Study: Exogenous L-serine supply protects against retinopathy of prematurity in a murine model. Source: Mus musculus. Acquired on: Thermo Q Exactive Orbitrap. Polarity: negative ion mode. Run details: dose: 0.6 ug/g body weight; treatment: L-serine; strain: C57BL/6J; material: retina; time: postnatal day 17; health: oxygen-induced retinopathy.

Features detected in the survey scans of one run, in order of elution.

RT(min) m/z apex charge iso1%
22.45 246.0484 1.3e4 - -
22.48 172.9156 1.8e4 - -
22.61 211.0589 6.1e4 1 8
22.61 194.0323 2.8e4 - -
22.63 195.0849 3.5e4 1 9
22.63 178.0584 2.3e4 - -
22.66 156.0764 1.5e4 - -
22.68 116.9352 1.6e4 - -
22.70 221.0672 1.7e4 - -
22.72 138.0920 4.2e4 - -
22.75 205.0932 1.2e4 - -
23.00 134.0457 1.2e4 - -
23.11 120.0189 2.4e4 - -
23.21 173.9560 3.5e4 - -
23.23 94.9628 2.6e4 - -
23.25 94.9961 2.8e4 - -
23.37 159.1124 8.9e4 1 6
23.39 212.8334 1.3e4 - -
23.55 134.0457 1.2e4 - -
23.60 94.9957 3.0e4 - -
23.69 145.0505 2.6e4 - -
23.83 94.9622 3.2e4 - -
23.83 90.0085 1.9e4 - -
23.87 134.0457 1.2e4 - -
23.90 94.9962 3.2e4 - -
23.94 172.9155 1.8e4 - -
24.18 94.9957 3.0e4 - -
24.25 120.0189 2.7e4 - -
24.50 95.9843 4.5e4 - -
24.57 94.9962 3.4e4 - -
24.59 270.8475 1.3e4 - -
24.73 214.8316 1.2e4 - -
24.75 187.1074 1.5e4 - -
24.80 94.9961 3.6e4 - -
24.98 131.0349 2.3e4 - -
25.10 272.8821 1.8e4 - -
25.12 156.9428 4.0e4 - -
25.12 172.9983 1.3e4 - -
25.14 172.9155 2.5e4 - -
25.28 332.8507 1.3e4 - -
25.31 254.8735 2.0e4 - -
25.38 340.2020 1.5e4 - -
25.47 94.9626 3.6e4 - -
25.51 178.9823 2.5e4 - -
25.54 95.9843 2.4e4 - -
25.56 136.9350 1.3e4 - -
25.58 94.9620 3.2e4 - -
25.65 94.9959 3.7e4 - -
25.65 172.9973 1.5e4 - -
25.70 109.0393 5.3e4 - -
25.72 94.9963 2.7e4 - -
25.74 94.9628 3.1e4 - -
25.81 95.9843 2.2e4 - -
25.86 121.0280 1.4e4 - -
25.95 94.9623 3.7e4 - -
26.00 172.9975 1.6e4 - -
26.04 136.9350 1.5e4 - -
26.09 194.9384 5.5e4 - -
26.14 95.9843 1.7e4 - -
26.23 94.9626 3.6e4 - -
26.23 172.9153 3.0e4 - -
26.27 94.9957 3.7e4 - -
26.27 94.9621 2.9e4 - -
26.34 172.9153 2.8e4 - -
26.41 178.9822 2.9e4 - -
26.48 194.9384 6.9e4 - -
26.50 172.9970 1.9e4 - -
26.50 134.0457 1.3e4 - -
26.53 149.0455 1.4e4 - -
26.60 194.9384 6.8e4 - -
26.60 172.9160 2.3e4 - -
26.62 94.9961 3.7e4 - -
26.71 192.9018 1.6e4 - -
26.76 94.9957 3.9e4 - -
26.76 172.9975 1.8e4 - -
26.76 149.0454 1.2e4 - -
26.78 194.9384 7.5e4 - -
26.78 176.9278 1.5e4 - -
26.83 172.9149 2.2e4 - -
26.85 95.9843 1.2e4 - -
26.92 83.0238 6.6e4 - -
26.92 94.9963 3.4e4 - -
26.92 172.9153 3.1e4 - -
26.92 172.9986 1.6e4 - -
27.08 194.9384 7.8e4 - -
27.08 176.9277 1.4e4 - -
27.10 94.9625 3.9e4 - -
27.10 134.0457 1.4e4 - -
27.13 90.0085 1.4e4 - -
27.15 136.9350 1.6e4 - -
27.15 187.1073 1.5e4 - -
27.19 94.9622 3.8e4 - -
27.19 149.0454 1.3e4 - -
27.22 175.0611 1.3e4 - -
27.31 194.9384 8.3e4 - -
27.31 94.9957 3.9e4 - -
27.45 172.9970 2.0e4 - -
27.45 136.9350 1.7e4 - -
27.49 94.9959 3.8e4 - -
27.56 94.9622 3.9e4 - -
27.58 94.9627 4.0e4 - -
27.58 172.9156 3.1e4 - -
27.58 176.9277 1.5e4 - -
27.61 194.9383 9.2e4 - -
27.65 176.9278 1.4e4 - -
27.75 94.9961 3.9e4 - -
27.75 172.9979 2.0e4 - -
27.81 114.9349 1.1e5 - -
27.88 94.9622 3.8e4 - -
27.88 131.0348 3.0e4 - -
27.88 161.0454 1.2e4 - -
27.95 134.0456 1.2e4 - -
28.00 94.9622 3.6e4 - -
28.00 136.9350 1.7e4 - -
28.02 149.0455 1.4e4 - -
28.09 94.9627 3.8e4 - -
28.16 94.9961 3.9e4 - -
28.16 172.9975 2.1e4 - -
28.23 120.0189 3.1e4 - -
28.23 161.0456 1.3e4 - -
28.37 172.9158 3.0e4 - -
28.37 149.0455 1.6e4 - -
28.41 176.9278 2.1e4 - -
28.53 94.9956 3.6e4 - -
28.55 136.0502 3.4e4 - -
28.64 172.9978 2.1e4 - -
28.78 172.9156 3.2e4 - -
28.80 149.0454 1.6e4 - -
28.82 172.9981 2.2e4 - -
28.82 154.9813 1.2e4 - -
28.85 161.0455 1.4e4 - -
28.87 120.0188 3.1e4 1 17
29.01 176.9277 1.7e4 - -
29.15 94.9622 4.0e4 - -
29.17 176.9277 1.7e4 - -
29.33 176.9277 1.7e4 - -
29.35 161.0455 1.5e4 - -
29.38 172.9970 2.3e4 - -
29.38 154.9804 1.2e4 - -
29.42 120.0188 3.1e4 - -
29.49 176.9277 1.9e4 - -
29.58 154.9105 1.3e4 - -
29.60 172.9150 3.4e4 - -
